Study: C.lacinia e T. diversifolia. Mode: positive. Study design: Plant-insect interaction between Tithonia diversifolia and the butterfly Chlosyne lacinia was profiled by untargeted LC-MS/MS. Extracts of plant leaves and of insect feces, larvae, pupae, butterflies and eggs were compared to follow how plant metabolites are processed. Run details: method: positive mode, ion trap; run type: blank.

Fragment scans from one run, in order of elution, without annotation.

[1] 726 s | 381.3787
m/z,I
363.288,0.07
293.214,0.19
275.201,0.40
261.158,1.00
247.225,0.22
243.203,0.76
233.206,0.10
229.209,0.08
225.169,0.39
215.180,0.62
205.185,0.08
201.167,0.12
199.235,0.23
197.147,0.54
191.200,0.06
187.199,0.25
181.159,0.32
179.184,0.09
173.218,0.09
171.165,0.14
169.189,0.12
163.180,0.14

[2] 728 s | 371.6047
m/z,I
355.281,0.04
353.383,0.07
343.929,0.02
264.242,0.08
259.260,0.66
241.223,0.35
147.173,1.00

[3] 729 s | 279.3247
m/z,I
261.244,0.06
219.143,1.00
205.074,0.44
201.190,0.05
197.111,0.07
191.212,0.09
189.148,0.03
181.148,0.04
149.098,0.95

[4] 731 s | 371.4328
m/z,I
355.218,0.08
354.318,0.02
259.283,0.14
241.215,0.14
163.117,0.04
147.187,0.57
129.169,1.00

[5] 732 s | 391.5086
m/z,I
319.992,0.04
279.213,0.13
167.133,0.24
149.103,1.00
112.969,0.04

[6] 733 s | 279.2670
m/z,I
261.146,0.04
223.273,0.02
219.148,0.72
205.154,0.37
204.839,0.05
201.124,0.11
149.122,1.00

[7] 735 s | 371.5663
m/z,I
355.206,0.28
354.299,0.06
353.398,0.03
325.273,0.04
311.898,0.07
285.055,0.04
276.086,0.03
259.250,0.94
258.273,0.04
247.211,0.03
241.214,0.53
223.155,0.04
218.179,0.04
147.178,1.00

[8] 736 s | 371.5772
m/z,I
355.142,0.06
354.321,0.04
335.273,0.03
268.930,0.02
259.207,0.31
241.250,0.25
240.860,0.07
228.242,0.02
223.211,0.03
205.230,0.03
147.153,0.49
129.169,1.00

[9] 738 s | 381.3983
m/z,I
363.226,0.10
293.305,0.12
275.194,0.38
261.200,0.77
257.201,0.12
247.221,0.10
243.178,1.00
233.209,0.24
229.231,0.12
225.118,0.23
221.124,0.10
215.167,0.73
201.189,0.22
199.184,0.10
197.173,0.37
187.211,0.27
182.223,0.13
181.200,0.20
171.134,0.15
169.161,0.11
163.177,0.11
157.164,0.22

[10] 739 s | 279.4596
m/z,I
243.055,0.03
238.006,0.04
232.956,0.03
219.150,1.00
217.148,0.04
215.160,0.04
205.101,0.23
204.179,0.03
201.152,0.18
167.137,0.07
165.176,0.02
150.148,0.03
149.148,0.50

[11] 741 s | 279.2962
m/z,I
261.262,0.15
243.201,0.15
223.151,0.05
219.135,0.67
215.180,0.04
205.107,0.44
204.180,0.03
201.101,0.11
197.165,0.11
181.085,0.04
169.054,0.04
149.100,1.00
145.153,0.10

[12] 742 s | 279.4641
m/z,I
274.961,0.02
243.211,0.05
219.146,1.00
217.023,0.04
215.228,0.04
205.089,0.46
201.121,0.12
149.141,0.70

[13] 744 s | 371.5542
m/z,I
259.265,0.63
241.178,0.29
240.842,0.09
181.179,0.02
147.163,1.00

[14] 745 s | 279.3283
m/z,I
243.148,0.03
223.143,0.04
219.150,1.00
205.129,0.58
201.107,0.16
191.242,0.03
173.058,0.04
167.086,0.03
149.140,0.95
147.148,0.03

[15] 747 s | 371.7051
m/z,I
355.101,0.09
353.400,0.08
283.148,0.04
263.211,0.05
259.238,0.99
241.207,0.60
223.222,0.04
148.151,0.04
147.836,0.03
147.178,1.00

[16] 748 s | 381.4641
m/z,I
363.240,0.08
293.229,0.12
292.905,0.06
279.154,0.11
275.208,0.21
261.202,0.75
247.266,0.16
243.184,1.00
233.175,0.06
225.168,0.35
221.147,0.07
215.147,0.62
205.186,0.12
201.198,0.21
199.209,0.14
197.153,0.25
187.182,0.15
181.200,0.30
179.170,0.17
169.219,0.13
163.179,0.13
157.184,0.06

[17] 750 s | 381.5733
m/z,I
363.295,0.11
332.324,0.07
293.202,0.18
275.257,0.33
261.191,0.97
244.137,0.08
243.177,1.00
233.135,0.11
225.181,0.43
215.214,0.50
205.163,0.10
203.192,0.06
201.159,0.15
199.200,0.09
197.133,0.32
187.234,0.38
181.175,0.13
179.143,0.09
175.177,0.12
169.188,0.16
163.055,0.08
143.148,0.06

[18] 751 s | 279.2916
m/z,I
219.151,1.00
205.141,0.34
201.155,0.04
191.242,0.04
167.165,0.14
149.147,0.87

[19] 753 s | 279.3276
m/z,I
243.243,0.10
219.098,1.00
215.180,0.02
205.103,0.25
201.099,0.21
187.180,0.02
173.117,0.03
162.211,0.03
149.132,0.91
147.119,0.04

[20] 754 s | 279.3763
m/z,I
261.170,0.04
243.268,0.05
223.179,0.02
219.161,1.00
205.229,0.03
205.086,0.36
201.133,0.06
196.992,0.06
191.125,0.08
187.116,0.02
167.108,0.04
149.145,0.85
121.148,0.03

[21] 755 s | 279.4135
m/z,I
261.211,0.06
243.305,0.11
237.992,0.06
219.100,1.00
205.113,0.49
203.935,0.06
201.073,0.09
177.211,0.04
173.180,0.03
167.055,0.02
159.106,0.04
149.141,0.82

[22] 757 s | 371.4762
m/z,I
355.166,0.03
259.231,0.26
241.244,0.27
147.179,0.59
129.167,1.00

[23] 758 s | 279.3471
m/z,I
261.230,0.02
243.265,0.08
219.136,1.00
215.242,0.02
205.173,0.16
201.120,0.12
155.179,0.02
149.131,0.89
119.131,0.04

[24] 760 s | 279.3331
m/z,I
261.264,0.10
251.117,0.04
223.218,0.02
222.959,0.07
220.898,0.04
219.104,0.78
215.180,0.05
205.128,0.24
201.072,0.12
197.180,0.05
167.086,0.04
151.117,0.02
149.136,1.00

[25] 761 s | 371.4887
m/z,I
355.290,0.02
355.082,0.05
348.117,0.03
331.120,0.04
264.117,0.07
263.305,0.10
259.254,0.31
241.273,0.40
147.155,1.00

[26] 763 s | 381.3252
m/z,I
293.188,0.31
275.194,0.34
261.173,1.00
243.143,0.87
233.202,0.11
231.204,0.10
225.173,0.38
221.179,0.10
215.204,0.98
201.135,0.29
199.152,0.22
197.149,0.40
183.180,0.08
181.206,0.28
179.189,0.20
173.166,0.08
171.206,0.11
170.984,0.08
169.186,0.20
163.109,0.12
161.197,0.11
157.141,0.10

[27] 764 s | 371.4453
m/z,I
355.145,0.32
354.426,0.03
259.278,0.56
245.179,0.03
241.167,0.54
147.138,1.00
143.086,0.04

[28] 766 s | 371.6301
m/z,I
355.135,0.09
354.242,0.02
353.367,0.02
268.929,0.02
259.235,0.46
241.205,0.26
240.841,0.02
223.285,0.05
200.179,0.02
147.156,0.56
129.158,1.00

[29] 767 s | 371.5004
m/z,I
355.147,0.11
354.386,0.02
259.254,1.00
241.223,0.54
215.148,0.02
189.242,0.05
147.169,0.98
113.149,0.05

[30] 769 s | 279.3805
m/z,I
261.307,0.04
261.120,0.06
233.248,0.03
223.225,0.05
223.028,0.03
219.139,1.00
205.104,0.41
201.083,0.16
149.141,0.73

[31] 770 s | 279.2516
m/z,I
261.300,0.03
255.992,0.03
251.235,0.04
247.242,0.08
237.180,0.05
223.072,0.03
221.148,0.03
219.151,0.91
205.136,0.32
201.144,0.31
175.117,0.06
165.211,0.02
149.084,1.00

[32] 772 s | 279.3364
m/z,I
243.148,0.06
233.141,0.03
223.200,0.05
219.103,1.00
215.203,0.06
205.112,0.19
203.117,0.05
201.144,0.06
179.166,0.05
167.086,0.03
149.131,0.61
123.961,0.02

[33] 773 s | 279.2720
m/z,I
261.183,0.08
235.192,0.08
223.117,0.03
219.133,1.00
215.211,0.02
205.160,0.43
201.184,0.14
195.148,0.02
185.211,0.03
167.042,0.08
149.111,0.58

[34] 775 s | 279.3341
m/z,I
262.211,0.06
261.224,0.05
234.242,0.03
219.227,0.08
219.114,0.89
205.184,0.43
201.093,0.28
195.117,0.02
149.142,1.00

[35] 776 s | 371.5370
m/z,I
356.117,0.06
355.178,0.09
354.210,0.07
349.991,0.02
329.929,0.04
259.312,0.77
241.300,0.10
241.143,0.28
233.930,0.13
223.242,0.21
201.242,0.03
199.179,0.02
147.160,1.00
141.117,0.03

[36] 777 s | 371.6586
m/z,I
354.271,0.04
260.211,0.03
259.281,0.44
249.196,0.07
241.193,0.22
181.932,0.03
147.162,0.52
129.173,1.00

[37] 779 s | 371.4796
m/z,I
355.176,0.03
264.273,0.03
259.263,0.28
241.273,0.14
240.950,0.07
147.151,0.59
129.159,1.00

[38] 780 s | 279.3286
m/z,I
261.125,0.06
219.117,1.00
215.230,0.05
205.140,0.30
203.990,0.04
203.117,0.04
201.118,0.10
175.086,0.04
171.117,0.03
167.179,0.05
149.122,0.77

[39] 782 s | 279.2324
m/z,I
261.314,0.09
256.873,0.05
238.086,0.07
235.148,0.08
223.211,0.08
219.142,1.00
205.105,0.40
201.164,0.25
149.114,0.94
123.087,0.09

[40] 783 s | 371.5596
m/z,I
355.118,0.03
354.086,0.09
259.249,0.48
241.262,0.17
147.152,0.60
129.154,1.00

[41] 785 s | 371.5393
m/z,I
355.198,0.07
354.259,0.05
353.367,0.02
285.148,0.02
259.258,0.50
241.164,0.30
235.148,0.04
199.148,0.02
147.176,1.00

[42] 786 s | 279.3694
m/z,I
243.241,0.03
240.992,0.05
223.086,0.06
219.137,0.89
215.193,0.04
213.148,0.03
205.167,0.44
201.130,0.22
191.148,0.03
171.148,0.04
149.138,1.00
129.117,0.04

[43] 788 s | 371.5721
m/z,I
355.202,0.05
354.294,0.05
259.259,0.66
258.954,0.09
241.191,0.35
240.828,0.10
147.183,1.00

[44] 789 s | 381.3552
m/z,I
363.216,0.09
293.272,0.09
279.189,0.15
275.187,0.15
261.193,0.96
243.164,1.00
233.127,0.08
225.187,0.44
219.119,0.08
217.195,0.08
215.132,0.65
201.131,0.33
199.166,0.18
197.172,0.68
193.192,0.08
187.234,0.19
181.148,0.26
179.131,0.09
173.159,0.20
149.155,0.14
145.178,0.17
129.165,0.08

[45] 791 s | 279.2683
m/z,I
261.321,0.07
219.132,0.84
218.053,0.02
215.117,0.03
205.215,0.12
205.044,0.30
201.141,0.32
191.149,0.04
173.180,0.03
171.151,0.06
149.149,1.00
121.148,0.07

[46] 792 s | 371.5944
m/z,I
355.104,0.04
337.117,0.03
321.961,0.02
259.234,0.38
241.218,0.19
240.888,0.10
147.139,0.63
129.159,1.00

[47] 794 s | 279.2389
m/z,I
261.223,0.13
243.103,0.03
237.175,0.04
235.179,0.02
223.119,0.06
219.094,1.00
205.089,0.46
201.039,0.10
199.117,0.02
196.179,0.03
149.119,0.96

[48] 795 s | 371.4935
m/z,I
355.104,0.27
353.398,0.06
336.242,0.04
325.929,0.04
293.867,0.04
265.207,0.03
259.248,1.00
241.287,0.63
143.148,0.02
141.180,0.05

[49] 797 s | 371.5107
m/z,I
356.148,0.06
355.128,0.11
354.028,0.03
353.336,0.03
259.252,0.38
241.256,0.34
240.965,0.09
147.156,1.00
131.085,0.04

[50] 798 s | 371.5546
m/z,I
355.175,0.12
332.992,0.05
324.961,0.02
259.252,0.71
241.296,0.37
240.742,0.03
223.179,0.03
147.170,1.00

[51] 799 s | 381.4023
m/z,I
363.230,0.05
353.872,0.07
293.213,0.12
279.202,0.13
275.192,0.27
261.175,0.56
247.044,0.09
243.168,1.00
233.189,0.16
225.158,0.25
221.160,0.05
215.182,0.73
201.159,0.19
199.191,0.11
197.186,0.41
189.129,0.05
187.192,0.14
181.192,0.14
179.183,0.08
169.210,0.14
163.083,0.17
161.155,0.20

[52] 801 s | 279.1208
m/z,I
248.273,0.04
243.081,0.08
219.142,1.00
215.110,0.04
205.176,0.14
201.107,0.18
191.179,0.03
177.148,0.02
173.117,0.04
166.085,0.03
149.127,0.64

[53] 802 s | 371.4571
m/z,I
355.214,0.07
354.290,0.05
352.085,0.02
307.117,0.04
265.273,0.05
259.280,0.86
241.256,0.49
147.149,1.00

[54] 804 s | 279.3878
m/z,I
276.871,0.05
262.273,0.03
261.274,0.06
219.148,1.00
205.125,0.37
201.150,0.14
191.117,0.02
187.159,0.08
153.148,0.03
149.115,0.91
147.179,0.03

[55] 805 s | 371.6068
m/z,I
355.132,0.06
309.273,0.03
270.055,0.03
259.244,0.29
258.935,0.05
241.263,0.15
240.949,0.03
223.285,0.02
147.169,0.47
129.155,1.00

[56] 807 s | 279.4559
m/z,I
261.214,0.03
243.117,0.04
237.023,0.04
223.170,0.05
219.124,0.94
205.140,0.30
201.026,0.03
191.117,0.03
187.160,0.06
167.178,0.05
163.117,0.02
149.132,1.00

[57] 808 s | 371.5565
m/z,I
355.154,0.10
354.192,0.05
259.237,0.38
241.279,0.19
223.242,0.04
129.143,1.00

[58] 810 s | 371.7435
m/z,I
356.318,0.02
356.055,0.05
355.148,0.06
354.398,0.04
353.054,0.02
325.273,0.04
267.023,0.03
259.176,0.36
241.239,0.17
147.182,0.33
130.148,0.04
129.168,1.00

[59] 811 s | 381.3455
m/z,I
331.250,0.08
293.252,0.09
275.183,0.19
261.171,0.60
243.171,1.00
233.159,0.11
225.196,0.33
215.181,0.56
207.180,0.07
201.172,0.18
199.165,0.11
197.208,0.20
187.206,0.22
184.135,0.08
181.118,0.20
179.090,0.07
171.185,0.10
169.201,0.10
163.182,0.09
161.140,0.15
155.147,0.08
147.167,0.09

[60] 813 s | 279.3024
m/z,I
261.250,0.04
223.181,0.04
219.178,1.00
205.164,0.57
204.814,0.08
201.143,0.12
149.133,0.54

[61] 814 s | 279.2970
m/z,I
263.211,0.04
261.186,0.04
243.148,0.06
237.167,0.02
234.930,0.03
219.258,0.06
219.101,1.00
218.148,0.03
205.173,0.22
201.209,0.07
190.211,0.03
167.174,0.05
149.090,0.71

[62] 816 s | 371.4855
m/z,I
355.136,0.19
335.008,0.03
315.274,0.05
286.054,0.03
259.262,0.39
258.771,0.03
241.278,0.11
240.964,0.07
223.211,0.02
205.148,0.04
147.123,0.63
129.160,1.00

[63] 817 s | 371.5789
m/z,I
259.304,0.27
241.207,0.09
147.183,0.47
129.170,1.00
